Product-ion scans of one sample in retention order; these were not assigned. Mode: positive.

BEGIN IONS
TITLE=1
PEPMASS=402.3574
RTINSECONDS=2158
57.0708 83
71.0863 66
85.1019 44
166.9786 61
194.9737 99
212.9850 75
283.2627 999
315.1038 78
335.1317 49
358.1453 113
402.3571 296
END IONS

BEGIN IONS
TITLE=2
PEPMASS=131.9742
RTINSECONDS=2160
55.9352 47
62.9300 478
72.9377 40
86.0970 400
88.0049 637
89.0025 284
90.9038 373
97.0099 999
98.0076 548
99.0036 145
100.0248 215
106.0149 175
107.0127 101
108.9141 44
115.9644 192
116.9723 49
117.9600 86
118.0350 151
121.9664 633
122.0194 211
126.9244 102
END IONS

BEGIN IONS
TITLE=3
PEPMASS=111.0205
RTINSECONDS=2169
78.9950 47
87.0046 42
88.0048 559
97.0099 999
106.0152 162
111.0208 68
END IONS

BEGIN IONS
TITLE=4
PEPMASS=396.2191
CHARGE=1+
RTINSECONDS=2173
92.0109 53
151.0210 42
333.1517 126
335.1661 326
337.1819 707
353.1776 134
355.1925 999
373.2033 84
END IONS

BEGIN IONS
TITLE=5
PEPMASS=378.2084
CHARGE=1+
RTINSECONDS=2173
100.0253 51
103.9554 48
109.0576 49
115.0994 56
201.0365 62
203.0534 53
266.7272 54
331.1335 77
333.1511 89
335.1660 391
337.1822 607
342.1102 55
353.1758 163
355.1925 999
END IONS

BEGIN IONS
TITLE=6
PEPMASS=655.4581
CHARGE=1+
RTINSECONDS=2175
333.1502 62
335.1654 345
337.1819 831
353.1761 104
355.1925 999
373.2026 52
655.4613 337
END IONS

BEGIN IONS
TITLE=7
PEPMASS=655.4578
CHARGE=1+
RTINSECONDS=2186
333.1512 73
335.1664 316
337.1818 781
353.1773 104
355.1926 999
373.2023 45
655.4587 369
END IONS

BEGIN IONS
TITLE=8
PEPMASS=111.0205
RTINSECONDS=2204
87.0047 41
88.0048 557
97.0100 999
106.0151 179
111.0209 60
END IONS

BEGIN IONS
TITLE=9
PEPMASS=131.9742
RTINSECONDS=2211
62.9299 270
78.9998 42
86.0971 392
88.0047 486
89.0023 209
90.9038 340
97.0100 999
98.0076 478
100.0148 49
100.0248 85
106.0154 136
107.0128 65
108.9142 70
115.9644 185
117.9594 63
118.0352 60
121.9662 300
126.9246 63
END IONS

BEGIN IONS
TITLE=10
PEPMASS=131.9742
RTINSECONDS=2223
60.0454 53
62.9299 604
69.8780 44
79.9975 51
86.0971 597
88.0049 548
89.0025 146
90.9038 632
97.0100 999
98.0079 561
100.0245 118
106.0154 92
107.0130 92
108.9138 80
115.9645 165
117.9601 85
121.9664 605
126.9249 127
END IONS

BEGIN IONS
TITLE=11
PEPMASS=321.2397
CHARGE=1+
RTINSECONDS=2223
55.9340 68
58.9719 61
67.9859 57
92.0124 219
133.1012 75
149.0234 184
265.9776 74
321.2398 999
END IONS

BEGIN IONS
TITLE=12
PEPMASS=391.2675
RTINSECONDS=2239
57.0708 124
71.0863 144
149.0232 999
167.0334 84
END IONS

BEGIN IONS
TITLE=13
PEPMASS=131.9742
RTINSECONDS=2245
62.9299 580
79.1070 54
86.0970 499
88.0047 702
89.0024 317
90.9038 194
97.0100 999
98.0076 560
100.0144 91
100.0246 194
106.0153 177
107.0126 73
108.9146 67
115.9644 237
117.9599 150
118.0348 86
121.9662 758
END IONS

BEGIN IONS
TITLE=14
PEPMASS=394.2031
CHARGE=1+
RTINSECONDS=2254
349.1472 45
351.1619 166
353.1757 144
369.1708 100
371.1871 999
END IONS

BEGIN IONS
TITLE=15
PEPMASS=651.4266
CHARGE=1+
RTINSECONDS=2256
351.1609 121
353.1765 170
369.1696 102
371.1873 999
651.4274 374
END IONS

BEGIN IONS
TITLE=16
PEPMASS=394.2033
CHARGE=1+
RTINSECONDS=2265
57.0707 114
71.0863 44
89.0604 57
133.0861 47
247.0988 46
351.1605 117
353.1767 128
369.1720 90
371.1875 999
377.3259 79
END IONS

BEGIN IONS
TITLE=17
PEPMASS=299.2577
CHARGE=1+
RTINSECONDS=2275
55.0551 293
57.0708 922
67.0549 335
69.0707 523
71.0863 999
81.0705 791
83.0862 424
85.1017 247
95.0859 617
97.1018 362
107.0859 239
109.1017 324
111.1171 165
123.1167 276
133.1011 155
141.1272 428
155.1430 215
161.1326 130
245.2262 158
263.2369 228
281.2458 130
299.2567 644
END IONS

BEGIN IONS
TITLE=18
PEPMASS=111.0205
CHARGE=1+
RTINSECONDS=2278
55.0552 215
69.0707 942
78.9950 86
88.0047 558
97.0099 999
106.0151 158
111.0208 132
END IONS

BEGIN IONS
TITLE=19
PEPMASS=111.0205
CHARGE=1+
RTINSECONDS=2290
69.0707 117
78.9949 71
88.0047 486
97.0099 999
106.0151 164
111.0209 97
END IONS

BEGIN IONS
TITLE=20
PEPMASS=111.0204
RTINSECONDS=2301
69.0707 50
78.9949 47
88.0048 537
97.0099 999
106.0151 155
111.0209 83
END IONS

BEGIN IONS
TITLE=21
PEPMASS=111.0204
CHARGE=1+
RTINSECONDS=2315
69.0707 56
78.9950 56
88.0047 588
97.0099 999
106.0150 192
111.0209 81
END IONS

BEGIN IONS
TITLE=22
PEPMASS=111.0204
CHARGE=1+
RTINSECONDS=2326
69.0707 47
78.9949 46
88.0047 566
97.0099 999
106.0151 162
111.0209 87
END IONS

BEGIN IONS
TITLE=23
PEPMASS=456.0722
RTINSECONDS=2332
51.0015 55
68.9949 54
103.0061 59
103.9472 52
139.0511 77
152.0598 116
161.0649 162
174.0725 82
207.0540 64
207.1696 76
307.1896 64
416.4422 60
446.0667 103
456.0712 999
END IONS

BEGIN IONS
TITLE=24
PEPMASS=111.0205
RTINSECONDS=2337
78.9952 55
88.0048 582
97.0099 999
106.0151 204
111.0207 53
END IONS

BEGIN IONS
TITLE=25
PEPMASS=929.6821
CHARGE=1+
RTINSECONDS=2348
92.0108 126
96.9945 52
151.1764 55
282.8089 59
286.3020 71
469.3274 999
483.3440 932
761.7019 63
END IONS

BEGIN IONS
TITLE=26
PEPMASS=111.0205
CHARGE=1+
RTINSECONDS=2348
69.0707 53
78.9950 59
88.0048 568
97.0100 999
106.0152 164
111.0208 76
END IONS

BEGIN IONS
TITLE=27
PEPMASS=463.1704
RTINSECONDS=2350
51.0337 54
57.0708 999
58.0741 277
71.0864 738
72.0895 207
85.1018 754
86.1052 216
149.0231 579
150.0268 444
151.0276 87
257.1406 69
355.0686 91
395.0965 137
397.1120 281
417.1393 393
435.1510 641
435.2074 120
440.1551 334
458.1641 144
END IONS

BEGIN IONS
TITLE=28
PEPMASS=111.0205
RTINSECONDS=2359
88.0048 433
97.0099 999
106.0151 204
111.0209 61
END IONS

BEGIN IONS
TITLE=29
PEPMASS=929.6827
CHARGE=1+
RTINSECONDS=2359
82.8840 55
92.0138 68
101.8676 59
107.1114 59
323.2054 61
469.3286 999
483.3443 910
681.8757 106
773.7387 78
END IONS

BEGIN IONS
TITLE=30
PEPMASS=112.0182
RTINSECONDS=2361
70.9426 64
88.9528 71
89.0025 600
97.0099 68
98.0076 999
107.0127 172
END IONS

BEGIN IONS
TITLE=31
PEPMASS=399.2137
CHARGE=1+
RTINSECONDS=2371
57.0707 103
58.9689 50
71.0864 92
83.0861 62
94.9644 51
129.0544 94
219.0651 169
275.1266 87
296.2946 976
303.2990 67
310.2801 109
329.1719 74
399.2141 999
END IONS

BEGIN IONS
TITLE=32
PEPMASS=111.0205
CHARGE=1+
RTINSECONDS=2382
69.0707 82
88.0048 548
97.0099 999
106.0151 173
111.0207 62
END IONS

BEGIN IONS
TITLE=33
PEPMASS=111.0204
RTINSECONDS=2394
69.0708 41
88.0049 563
97.0100 999
106.0152 160
111.0210 65
END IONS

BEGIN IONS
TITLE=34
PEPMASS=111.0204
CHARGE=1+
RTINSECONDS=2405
69.0707 41
78.9949 44
88.0048 604
97.0099 999
106.0151 164
111.0208 57
END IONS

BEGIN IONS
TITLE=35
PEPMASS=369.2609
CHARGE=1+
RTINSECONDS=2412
130.1716 58
165.0975 55
324.3256 369
369.2604 999
END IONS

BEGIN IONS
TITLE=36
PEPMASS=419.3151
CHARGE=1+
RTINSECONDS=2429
57.0708 622
71.0863 839
85.1017 596
149.0232 999
END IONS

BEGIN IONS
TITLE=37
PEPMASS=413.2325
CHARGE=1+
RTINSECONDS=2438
69.0707 69
92.0088 46
92.0136 53
188.9833 95
195.0288 278
233.0805 999
233.1032 70
233.1358 46
242.0949 197
287.1271 95
289.1431 314
301.1081 178
310.3099 60
413.2307 871
END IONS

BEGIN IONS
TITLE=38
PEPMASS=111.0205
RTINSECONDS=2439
88.0048 459
97.0099 999
106.0151 191
END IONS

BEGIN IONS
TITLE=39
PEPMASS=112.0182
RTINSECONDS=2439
89.0025 647
97.0100 65
98.0077 999
107.0129 176
END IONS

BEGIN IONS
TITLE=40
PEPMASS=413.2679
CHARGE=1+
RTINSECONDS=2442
69.0707 85
105.0515 51
160.0960 42
195.0288 329
233.0807 999
242.0936 76
289.1427 544
290.0927 47
301.1082 74
397.0749 45
END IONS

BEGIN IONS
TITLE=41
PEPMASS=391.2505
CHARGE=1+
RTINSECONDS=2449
57.0708 190
71.0863 268
88.9698 80
130.9797 106
148.9903 705
149.0233 999
167.0008 428
167.0341 56
END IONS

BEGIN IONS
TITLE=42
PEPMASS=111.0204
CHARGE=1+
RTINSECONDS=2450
88.0048 465
97.0100 999
106.0151 203
111.0207 57
END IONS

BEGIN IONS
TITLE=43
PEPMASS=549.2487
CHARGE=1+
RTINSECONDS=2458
61.0277 52
62.0813 17
65.8981 19
420.2306 51
421.2380 124
433.1991 103
447.2171 31
461.1957 47
493.2600 91
521.2528 260
549.2483 999
END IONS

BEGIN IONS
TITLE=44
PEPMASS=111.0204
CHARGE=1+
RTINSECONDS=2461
78.9950 43
88.0048 568
97.0100 999
106.0152 152
111.0208 79
END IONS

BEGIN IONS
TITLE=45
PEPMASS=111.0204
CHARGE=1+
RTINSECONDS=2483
88.0048 429
97.0100 999
106.0152 206
111.0209 59
END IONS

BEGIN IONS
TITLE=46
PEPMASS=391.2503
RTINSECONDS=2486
57.0708 189
71.0863 197
130.9798 41
148.9902 381
149.0233 999
167.0007 268
167.0336 106
END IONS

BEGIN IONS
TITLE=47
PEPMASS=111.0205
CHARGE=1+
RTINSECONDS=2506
78.9950 43
88.0048 586
97.0099 999
106.0151 155
111.0207 62
END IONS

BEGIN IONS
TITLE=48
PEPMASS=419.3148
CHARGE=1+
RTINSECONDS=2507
57.0708 647
71.0863 990
82.0213 49
85.1017 499
92.0100 75
93.1050 54
128.0478 55
149.0232 999
200.8262 58
END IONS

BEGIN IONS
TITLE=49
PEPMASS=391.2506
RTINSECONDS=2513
57.0707 190
71.0863 176
89.0604 47
130.9799 47
148.9903 273
149.0232 999
167.0008 206
167.0335 78
END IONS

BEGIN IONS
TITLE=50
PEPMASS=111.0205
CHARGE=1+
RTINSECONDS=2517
69.0707 52
78.9949 48
88.0048 445
97.0100 999
106.0152 196
111.0210 54
END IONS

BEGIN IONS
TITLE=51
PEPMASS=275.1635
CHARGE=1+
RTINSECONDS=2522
57.0707 66
71.0866 56
135.0440 47
163.0386 310
177.0546 45
181.0493 333
219.0673 53
219.1012 999
275.1650 119
END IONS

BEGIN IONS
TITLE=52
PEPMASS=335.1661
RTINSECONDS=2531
67.0551 35
70.9588 28
90.9479 38
149.0228 194
187.0041 34
255.0678 47
276.0797 35
283.1128 41
312.8729 37
331.1354 144
333.1499 293
335.1665 999
END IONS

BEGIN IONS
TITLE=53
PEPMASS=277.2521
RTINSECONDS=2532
59.0253 43
59.0871 47
66.9503 52
174.2082 62
175.0754 95
203.0702 999
217.0867 63
221.0807 519
259.1335 125
END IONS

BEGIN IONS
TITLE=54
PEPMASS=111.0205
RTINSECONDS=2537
69.0708 46
78.9949 52
88.0048 548
97.0099 999
106.0151 159
111.0210 65
END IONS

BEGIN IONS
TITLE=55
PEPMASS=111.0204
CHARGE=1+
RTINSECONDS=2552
69.0708 54
78.9949 58
88.0048 552
97.0099 999
106.0152 167
111.0210 67
END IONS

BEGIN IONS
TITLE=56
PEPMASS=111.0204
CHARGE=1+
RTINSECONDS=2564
78.9949 46
88.0048 519
97.0099 999
106.0151 191
111.0208 69
END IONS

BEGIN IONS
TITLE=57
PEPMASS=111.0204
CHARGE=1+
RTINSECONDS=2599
88.0048 551
97.0100 999
106.0151 151
111.0207 52
END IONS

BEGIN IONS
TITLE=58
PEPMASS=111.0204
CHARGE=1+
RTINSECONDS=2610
78.9950 41
88.0048 518
97.0099 999
106.0151 167
111.0209 49
END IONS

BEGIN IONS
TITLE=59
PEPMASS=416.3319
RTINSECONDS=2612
60.9730 50
77.8771 55
92.0138 64
181.0495 58
217.0847 100
218.0893 101
219.1025 296
220.1048 307
220.1242 58
224.8952 55
235.0962 202
236.0996 234
276.1666 122
291.1589 194
292.1622 349
360.2231 94
416.3325 999
END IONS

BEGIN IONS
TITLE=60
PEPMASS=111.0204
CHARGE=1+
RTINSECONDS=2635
69.0707 47
78.9949 53
88.0048 574
97.0099 999
106.0151 155
111.0208 91
END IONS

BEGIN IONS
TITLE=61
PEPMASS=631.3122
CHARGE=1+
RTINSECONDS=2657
64.9437 25
83.0109 194
92.0093 60
92.0143 41
112.9048 33
154.1262 24
165.0886 61
172.9889 31
179.1047 92
194.1276 262
209.1162 35
225.0919 282
240.1154 52
284.1055 37
285.1109 62
339.1595 38
367.1902 60
631.3126 999
END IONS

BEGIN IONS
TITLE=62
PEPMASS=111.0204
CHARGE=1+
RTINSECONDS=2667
88.0048 512
97.0099 999
106.0151 159
111.0208 62
END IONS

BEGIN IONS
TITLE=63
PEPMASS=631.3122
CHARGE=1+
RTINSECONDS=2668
63.9193 24
83.0110 199
151.1090 41
165.0881 57
179.1044 107
194.1272 263
209.1140 43
225.0916 287
240.1154 53
244.7495 27
285.1137 109
339.1602 34
351.1039 31
367.1928 84
519.1890 32
631.3117 999
END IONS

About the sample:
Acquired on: Q Exactive
Study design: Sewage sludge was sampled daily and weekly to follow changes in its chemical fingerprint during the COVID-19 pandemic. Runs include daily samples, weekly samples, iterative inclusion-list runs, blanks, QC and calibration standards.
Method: iterative inclusion list acquisition
Material: sewage sludge
Project: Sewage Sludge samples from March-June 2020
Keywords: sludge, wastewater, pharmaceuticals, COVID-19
